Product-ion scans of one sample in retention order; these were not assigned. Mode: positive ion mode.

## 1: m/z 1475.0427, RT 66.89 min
strong (>30%): 853.5480 871.5469 872.5446 873.5457 875.5497
medium (5-30%): 599.6707 601.5428 874.4512 876.6857 881.4656 882.5298 897.4943 899.6252 900.5991

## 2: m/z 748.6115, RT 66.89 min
strong (>30%): 184.0147
medium (5-30%): 185.0678
weak (<5%): 740.5414

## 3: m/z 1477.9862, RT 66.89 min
strong (>30%): 274.9652 601.5104 603.5255
medium (5-30%): 95.0843 256.9550 265.2492
weak (<5%): 109.0997 121.0996 135.1149 176.9897 602.5145

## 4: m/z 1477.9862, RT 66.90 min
strong (>30%): 601.5641 603.5770 875.5386 877.5323
medium (5-30%): 602.5820 876.5696
weak (<5%): 857.5009 859.6390

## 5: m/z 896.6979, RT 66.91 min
strong (>30%): 184.0376 601.6570 641.7477 682.8846 770.7019 836.7197 837.8176 838.7152 852.8854 858.6152 870.0684 877.9105 879.0535 879.7842

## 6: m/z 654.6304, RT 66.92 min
strong (>30%): 619.6010 636.6055 637.5248
medium (5-30%): 215.1441 283.3538 367.3748 369.3929 383.3419 389.2849 398.2740 488.4970 594.5314 595.3495 598.5609

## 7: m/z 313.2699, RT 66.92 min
strong (>30%): 313.2693
medium (5-30%): 95.0844 109.0998 257.2438
weak (<5%): 97.1000 103.0741 111.0427 111.1152 123.1152 125.1309 137.1308 151.1463 221.2237 239.2336

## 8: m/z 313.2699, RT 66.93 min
strong (>30%): 239.2574 257.2214
medium (5-30%): 81.0727 95.0353 109.1072 123.0288 125.1046 137.0775 151.1362 221.2518 295.2598
weak (<5%): 111.1305 165.1592 267.1789

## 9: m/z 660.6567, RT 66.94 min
strong (>30%): 292.2956
medium (5-30%): 264.2647 280.2961 310.3059

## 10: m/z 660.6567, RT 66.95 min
strong (>30%): 292.2869 642.6983
medium (5-30%): 264.2588 310.3169 630.7574

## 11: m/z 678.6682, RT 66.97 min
strong (>30%): 133.0843 184.0706 678.6669
medium (5-30%): 95.0844 177.1096 182.8192 247.2025 291.2289 292.2959 328.3142 643.0380 660.3766 660.6559
weak (<5%): 374.9503

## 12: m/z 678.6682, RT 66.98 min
strong (>30%): 660.6682 661.5031
weak (<5%): 184.0633 642.5355

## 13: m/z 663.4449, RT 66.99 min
strong (>30%): 607.4404
medium (5-30%): 551.3827 644.7433 645.7064
weak (<5%): 339.2731 608.1313

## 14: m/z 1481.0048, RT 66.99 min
strong (>30%): 274.9649
medium (5-30%): 184.0720 256.9542 266.2504 275.9665 276.9686 602.5166 603.5186 604.5276 605.5319 606.5389 1268.7092 1297.3611 1465.2795

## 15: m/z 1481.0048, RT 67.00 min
strong (>30%): 603.7206 604.6333 876.4941 877.6396 878.5472 879.5400 880.6013
medium (5-30%): 601.6752 602.6501 605.5862 606.6399 860.6112 875.5470 881.5372

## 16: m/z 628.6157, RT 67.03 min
strong (>30%): 239.0549 264.3226 287.3598 345.3833 348.6979 349.3553 352.4362 573.6827 587.2562 597.2197 600.7598 610.6212 611.3750 612.0645

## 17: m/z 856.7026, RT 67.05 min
strong (>30%): 184.0704 601.4067 715.7853 733.3180
medium (5-30%): 185.1736 377.3662 462.4967 575.4297 587.6759 688.0082 702.7321 825.3094 838.9562 842.2191

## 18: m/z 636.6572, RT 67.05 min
strong (>30%): 268.2960 368.3834 618.6455
medium (5-30%): 286.3063
weak (<5%): 97.0999

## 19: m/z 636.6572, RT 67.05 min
strong (>30%): 581.4450 618.7827
medium (5-30%): 269.2727 368.4468 385.1004 619.7878
weak (<5%): 286.3309 467.0544 610.4783

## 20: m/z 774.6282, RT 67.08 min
strong (>30%): 183.9662
medium (5-30%): 184.9809 522.4586 731.7191 756.7032
weak (<5%): 755.6708 765.1750

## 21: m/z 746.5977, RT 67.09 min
strong (>30%): 184.0807
medium (5-30%): 185.0939 704.5908 727.8002 729.6703
weak (<5%): 623.5402 686.5922

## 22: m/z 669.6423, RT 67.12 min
strong (>30%): 651.5458 652.4876
medium (5-30%): 283.3303 284.2955 311.3071 312.3476 391.3911 558.5522 609.5563 611.5675 612.5349 613.3059 633.6791 634.5787

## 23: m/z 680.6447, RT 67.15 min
strong (>30%): 283.2079 366.2775 373.0634 441.2102 451.3474 525.4731 551.5529 598.6870 607.5348 624.5160 625.8251 662.9713 663.7211
medium (5-30%): 583.6310

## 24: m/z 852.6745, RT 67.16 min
strong (>30%): 183.9979 793.6956 809.7218
medium (5-30%): 578.7200 711.7937 729.7246 792.7100 817.0609 834.9081
weak (<5%): 451.4490 669.6571 822.1483 825.1566

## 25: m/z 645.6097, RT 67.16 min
strong (>30%): 95.0843 97.1000 109.0998 111.1153
medium (5-30%): 93.0687 107.0842 121.0994 123.1151 125.1308 135.1148 137.1306 149.1304 645.6064
weak (<5%): 265.2490

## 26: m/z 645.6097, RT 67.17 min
strong (>30%): 345.3070 363.3329 389.3441 627.6366
medium (5-30%): 205.1906 247.2561 263.2338 265.2085 289.3476 307.2670 335.3873 371.4454 377.4456 609.5862

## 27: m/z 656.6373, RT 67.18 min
strong (>30%): 621.7139 638.5901 639.6373
medium (5-30%): 383.3890 411.4168 439.3861 467.4194 484.2279 495.4537 620.7028 626.6014
weak (<5%): 485.1739 593.6087 599.6054

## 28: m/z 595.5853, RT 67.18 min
strong (>30%): 170.1831 282.2555 298.3245 319.3667 337.3885 338.3835 353.3800 401.2097
medium (5-30%): 141.1422 155.1249 184.2171 313.3189 540.7406 585.6907

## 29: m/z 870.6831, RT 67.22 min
strong (>30%): 183.9792
medium (5-30%): 490.2697 492.5420 587.5370 613.7201 746.7212 811.4884
weak (<5%): 464.3562 518.3317 614.5642 745.8468 842.7319

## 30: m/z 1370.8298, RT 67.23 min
strong (>30%): 534.2996 1002.6086 1045.4563 1135.0388 1163.5044 1283.1132 1293.0660 1293.8679 1307.4917 1316.8792 1323.7264 1353.5803 1354.1931 1355.2881

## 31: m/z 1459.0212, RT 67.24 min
strong (>30%): 563.4633 854.2123 855.5222 878.7445 880.6217 897.5709 1014.8644 1031.5398 1119.4229 1203.2211 1396.9990 1398.2858 1440.4054 1441.5481

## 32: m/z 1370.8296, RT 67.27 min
strong (>30%): 761.4309 793.4655 921.7124 1077.7686 1078.4885 1115.0132 1164.7820 1238.2283 1267.0793 1283.7786 1309.0670 1334.8951 1340.6729 1352.9784

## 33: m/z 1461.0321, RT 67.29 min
strong (>30%): 1019.3168 1376.0057 1443.1353
medium (5-30%): 742.2047 797.0970 861.6053 862.4662 867.5643 885.5551 1208.6677 1218.1182 1327.7118 1400.0063 1444.1312

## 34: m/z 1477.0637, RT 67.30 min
strong (>30%): 274.9650 601.5103 602.5132
medium (5-30%): 256.9555 1185.2009 1268.4491
weak (<5%): 95.0842 121.0993 176.9897 265.2460 296.9414 604.5330 627.3749 1262.6517

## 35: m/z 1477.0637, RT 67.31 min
strong (>30%): 601.6244 875.5620 876.5269
medium (5-30%): 602.5884 603.6609 873.5043 874.6213 877.5591 878.5627
weak (<5%): 600.8414 857.5596 899.6144

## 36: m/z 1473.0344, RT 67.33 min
strong (>30%): 853.4939 869.4989 871.5345 897.7701 899.4258 1298.8811 1417.0703 1473.0338
medium (5-30%): 873.7229 875.4558 880.7041 895.5508 1232.7344 1463.0115

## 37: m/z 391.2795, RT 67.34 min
strong (>30%): 373.4228
medium (5-30%): 109.0896 151.1465 195.1637 221.1897 241.2647 294.2388 294.8523 317.3435 345.1913 346.2401 377.1233
weak (<5%): 178.0011

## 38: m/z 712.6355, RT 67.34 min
strong (>30%): 439.3723 467.4025 495.4336 523.4646
medium (5-30%): 95.0844 97.0999 109.0998 123.1153 137.1305 155.1408 183.1716 211.2025 239.2334
weak (<5%): 111.1154

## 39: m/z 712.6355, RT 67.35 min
strong (>30%): 439.4056 467.4562 495.4836 523.4939
weak (<5%): 694.7437

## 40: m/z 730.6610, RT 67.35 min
strong (>30%): 184.0705 339.2843
medium (5-30%): 95.0844 294.3105 367.3157 392.2863
weak (<5%): 97.1000 109.0999 111.1157 266.2789 364.2555

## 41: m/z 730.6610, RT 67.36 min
strong (>30%): 392.2797 713.7084
medium (5-30%): 287.2449 339.3466 364.2503 695.6816 712.9067
weak (<5%): 184.0807 589.6115 712.1271

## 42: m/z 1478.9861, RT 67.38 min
strong (>30%): 603.5924 876.6299 877.5817
medium (5-30%): 601.6035 602.6350 604.5964 875.5323 878.5483 879.5620
weak (<5%): 859.6486

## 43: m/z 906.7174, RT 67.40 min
strong (>30%): 183.9740
medium (5-30%): 185.1131 592.5125 846.8562 847.7883
weak (<5%): 634.7255 723.8213 887.8739

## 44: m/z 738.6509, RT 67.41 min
strong (>30%): 95.0844 439.3723 465.3875 467.4026 493.4182 521.4485 549.4799
medium (5-30%): 97.1000 109.0998 123.1152 135.1150 137.1305 155.1409 265.2491

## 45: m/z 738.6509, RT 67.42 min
strong (>30%): 439.4541 465.4711 467.4753 493.4839 521.5261 549.5291
medium (5-30%): 495.5052 577.5698 721.7399

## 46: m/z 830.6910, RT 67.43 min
strong (>30%): 184.0376 689.7327
medium (5-30%): 185.0443 186.1587
weak (<5%): 578.4493 787.8425 812.7302

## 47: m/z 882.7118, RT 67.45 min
strong (>30%): 184.0659 741.7887 822.6400 823.6670 864.9276
medium (5-30%): 478.3592 626.6327 794.2173 795.3688 827.1262 836.9127 860.9683 864.0870 865.7163

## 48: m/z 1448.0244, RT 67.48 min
strong (>30%): 847.5669 848.5315 849.5732 850.5092 873.2953 874.6594 875.6749 876.5526 1389.2019 1431.1541
medium (5-30%): 574.8993 877.4917 1252.0162 1413.2922

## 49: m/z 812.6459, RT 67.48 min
strong (>30%): 753.7191 795.1179
medium (5-30%): 508.5941 556.8413 605.7408 610.4662 627.4566 649.6230 699.1818 714.6556 734.9761 783.6685 795.8843 810.7853

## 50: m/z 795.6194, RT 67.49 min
strong (>30%): 184.0705
medium (5-30%): 197.0778 737.5342
weak (<5%): 146.9796

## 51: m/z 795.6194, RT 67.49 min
strong (>30%): 197.0259 737.6985
medium (5-30%): 184.0980 198.0964 237.0268 294.1915 311.2137 340.4090 520.5507 611.7220 613.4659 686.7615 740.5834 764.7511

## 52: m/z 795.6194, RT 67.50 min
strong (>30%): 184.0462 197.0951 736.7616
medium (5-30%): 325.3440 421.4641 547.4070 599.6993 611.7302 685.6637 699.5468 763.7257 764.7573 767.7094 777.7310

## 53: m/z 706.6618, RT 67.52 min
strong (>30%): 184.0023 579.4386 580.3983 671.6763 688.7451 689.6448
medium (5-30%): 320.3701 328.2988 338.3105 454.2804 581.4204 648.7103 676.8470 690.4214

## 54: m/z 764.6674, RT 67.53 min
strong (>30%): 465.3763 493.5142 575.5499 747.7748
medium (5-30%): 183.9794 466.1695 603.5636 619.7408 640.7052 641.6945 705.6168 721.4794 746.7107 756.0298

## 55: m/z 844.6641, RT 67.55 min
strong (>30%): 184.1076 593.3429
medium (5-30%): 463.2664 464.5285 540.3920 633.5129 647.3903 667.5314 684.8872 720.6963 785.6785 788.8672 825.7681 826.8676

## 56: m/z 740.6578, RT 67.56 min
strong (>30%): 146.9797 184.0700 439.3723 440.3752 441.3782 465.3871 466.3903 467.3952 468.4048 469.4094 550.4832 551.4858 579.5170 681.4729

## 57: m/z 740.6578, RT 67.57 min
strong (>30%): 439.4278 440.4031 441.4037 466.4314 467.4356 468.4597 469.4734 550.5650 551.5288 578.5813 579.5839 723.6747
medium (5-30%): 681.5402 722.7196

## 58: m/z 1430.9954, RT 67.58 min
strong (>30%): 578.6135 579.7280 853.6978 854.5294 855.6204 1155.9056 1367.1307 1371.2812 1372.3431 1374.0977 1399.8746 1414.3619 1415.6608
medium (5-30%): 852.9012

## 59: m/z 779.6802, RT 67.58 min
strong (>30%): 146.9796 184.0706
medium (5-30%): 185.0743 186.0748 187.0794 389.2983 575.4935 597.4761 656.6200
weak (<5%): 154.8152 164.0062 200.9146 553.4727

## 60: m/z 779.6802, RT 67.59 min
strong (>30%): 656.7623 721.5863 762.7764
medium (5-30%): 184.0994 389.3443 392.4329 525.7662 597.7093 611.5292 655.7236 668.5845 686.6948 745.9343 763.7745

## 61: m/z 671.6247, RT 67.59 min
strong (>30%): 95.0844 97.1000 109.0999 111.1155 123.1153
medium (5-30%): 93.0687 107.0842 121.0997 125.1310 133.0996 135.1150 137.1306 149.1306 671.6209

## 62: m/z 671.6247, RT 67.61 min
strong (>30%): 373.3625 389.4451 391.3608 613.6713 653.6351
medium (5-30%): 321.2758 361.4373 375.3606 487.5539 573.6292 579.7419 611.6844 615.6312 654.5250

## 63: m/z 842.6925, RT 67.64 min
strong (>30%): 184.0414
medium (5-30%): 604.7543 696.7684 718.8113 741.1025 796.8667 823.9688 824.9346 825.6783
weak (<5%): 448.0312 512.4011 560.5571 716.7771 801.0675

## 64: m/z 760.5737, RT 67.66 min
strong (>30%): 183.9991
weak (<5%): 742.7900

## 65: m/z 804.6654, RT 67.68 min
strong (>30%): 183.9601
medium (5-30%): 185.0497 786.9124
weak (<5%): 186.1391 567.3407 787.8733

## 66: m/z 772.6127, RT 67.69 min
strong (>30%): 184.0558 713.6626 754.7869
medium (5-30%): 450.3516 492.3425 516.5995 521.3672 562.5380 689.7028 712.3982 714.5660
weak (<5%): 390.0806 548.6721 745.5449

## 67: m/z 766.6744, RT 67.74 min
strong (>30%): 466.4676 467.5533 577.5366 625.5627 707.5691 749.6615
medium (5-30%): 184.0173 468.4540 469.5234 576.7363 605.6317 620.7545 642.7388 668.5569

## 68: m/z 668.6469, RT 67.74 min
strong (>30%): 283.2589 311.2896
medium (5-30%): 312.2934 313.2947 536.4459 637.1298 650.6356
weak (<5%): 133.0474 137.0749 236.8756 263.7682 269.7342 352.2215 453.2661

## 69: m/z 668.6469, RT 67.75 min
strong (>30%): 311.2336 633.6774 650.7148 651.6370 668.6497
medium (5-30%): 283.2506 284.0445 386.4221 608.6409 627.2475 652.5692
weak (<5%): 474.7692 610.7020 632.8104

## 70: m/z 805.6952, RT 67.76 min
strong (>30%): 184.0705
medium (5-30%): 146.9796 185.0740 186.0748 682.6388

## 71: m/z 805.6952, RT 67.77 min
strong (>30%): 682.7797 747.5819 788.8850
medium (5-30%): 506.8389 520.4772 541.5576 550.4864 551.6847 553.2446 575.4226 748.5591 763.4915 764.6552 789.9263

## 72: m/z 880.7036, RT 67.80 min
strong (>30%): 183.9812
medium (5-30%): 739.8292 820.6847 821.6569 837.6941
weak (<5%): 184.9272 697.7252

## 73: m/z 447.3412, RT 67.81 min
strong (>30%): 141.0526 289.0967 307.1910
medium (5-30%): 387.2257 429.3179 431.2062 439.2352
weak (<5%): 149.0437 391.0843 430.4467

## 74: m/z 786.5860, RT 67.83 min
strong (>30%): 184.1160 264.1826 265.2575 503.4672 504.5360 768.7406
medium (5-30%): 282.6908 488.3949 490.3041 502.4956 533.4875 601.6240 643.5594 726.7577

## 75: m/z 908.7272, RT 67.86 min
strong (>30%): 183.9772 848.7817 849.7197
medium (5-30%): 185.1285 504.4847 606.8777 652.5031 768.0037 826.6517 850.7234 865.7456 880.2625 890.2404 891.1381

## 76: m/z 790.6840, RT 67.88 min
strong (>30%): 184.0705
medium (5-30%): 491.4020 493.4181 601.5096
weak (<5%): 95.0843

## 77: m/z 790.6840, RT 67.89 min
strong (>30%): 184.0014 491.4928 601.5765 731.5925 773.7609
medium (5-30%): 186.1187 465.4987 466.9316 493.4857 521.4914 604.4117 649.6251 747.9584 772.6116

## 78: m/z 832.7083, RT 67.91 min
strong (>30%): 184.0019 691.7804
medium (5-30%): 185.0815 186.0467 580.4857 772.7834 773.6047 814.8528 823.5475
weak (<5%): 549.5593 690.6853 734.6785 745.7118 815.6567

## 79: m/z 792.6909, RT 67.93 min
strong (>30%): 184.0070 493.5325 494.4257 603.5631 646.6661 668.6642 733.6132 749.5294 774.8069 775.7021
medium (5-30%): 552.2675 631.7520 651.6094 757.6249

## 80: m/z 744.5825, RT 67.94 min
strong (>30%): 184.0110 603.5404
medium (5-30%): 685.5809 726.7275 727.7074
weak (<5%): 474.4156 504.4756 684.6793 725.9662

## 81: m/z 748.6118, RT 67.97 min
strong (>30%): 184.0501
medium (5-30%): 185.0582 730.8243
weak (<5%): 667.3512 706.6652 731.7578

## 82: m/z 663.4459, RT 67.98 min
strong (>30%): 495.2587 551.3200
medium (5-30%): 95.0843 97.1000 109.0997 123.1152 439.1968 607.3818
weak (<5%): 111.1153 137.1304 239.2331

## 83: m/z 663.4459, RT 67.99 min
strong (>30%): 607.3951
medium (5-30%): 551.3781

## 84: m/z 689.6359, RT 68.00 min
strong (>30%): 95.0844 97.1000 109.0998 689.6330
medium (5-30%): 111.1154 121.0996 123.1152 125.1307 135.1150 137.1306 151.1461 239.2335 359.3623 377.3725

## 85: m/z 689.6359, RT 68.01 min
strong (>30%): 377.3839 433.4141
medium (5-30%): 239.2550 265.2577 349.4088 359.3514 378.4396 405.4284 415.4769 615.7017 671.6910 672.6567
weak (<5%): 321.3019 597.6965

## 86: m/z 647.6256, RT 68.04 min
strong (>30%): 97.1000 111.1154
medium (5-30%): 95.0843 109.0998 123.1151 125.1308 137.1308 239.2332 297.2746 647.6233
weak (<5%): 121.0995 135.1148 151.1463 391.3877

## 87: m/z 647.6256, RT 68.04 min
strong (>30%): 373.3755 391.3819
weak (<5%): 135.0625 165.1513 205.1741 219.1172 247.2279 261.2959 275.2485 289.3549 297.2348 303.3679

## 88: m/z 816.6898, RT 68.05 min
strong (>30%): 183.9993
medium (5-30%): 521.6383 545.5540 599.6449 757.6680 798.7697 799.7585
weak (<5%): 517.4950 519.5511

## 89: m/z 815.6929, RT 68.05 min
strong (>30%): 184.0029 797.8629
medium (5-30%): 756.6348 798.6831
weak (<5%): 393.2952 420.3981 779.7189 785.5411

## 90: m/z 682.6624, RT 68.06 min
strong (>30%): 664.6934 665.6213
medium (5-30%): 311.3551 367.1104 502.6022 537.7426 622.5576 623.5457 624.5914 638.7173 647.6377 666.4949 674.0153
weak (<5%): 563.5413

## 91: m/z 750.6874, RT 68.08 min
strong (>30%): 184.0707
medium (5-30%): 185.0743 186.0750
weak (<5%): 387.2841

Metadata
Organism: Homo sapiens
Instrument: LTQ Orbitrap Velos
Preparation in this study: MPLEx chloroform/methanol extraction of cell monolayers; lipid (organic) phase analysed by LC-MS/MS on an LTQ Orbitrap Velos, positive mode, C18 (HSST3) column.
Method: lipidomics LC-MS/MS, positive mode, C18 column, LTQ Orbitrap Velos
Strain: Calu-3
Extract: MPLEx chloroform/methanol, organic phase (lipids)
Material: cultured lung cells, lipid extract
Treatment: pandemic H1N1 influenza virus (Cal04)
Time: 7 h
Study: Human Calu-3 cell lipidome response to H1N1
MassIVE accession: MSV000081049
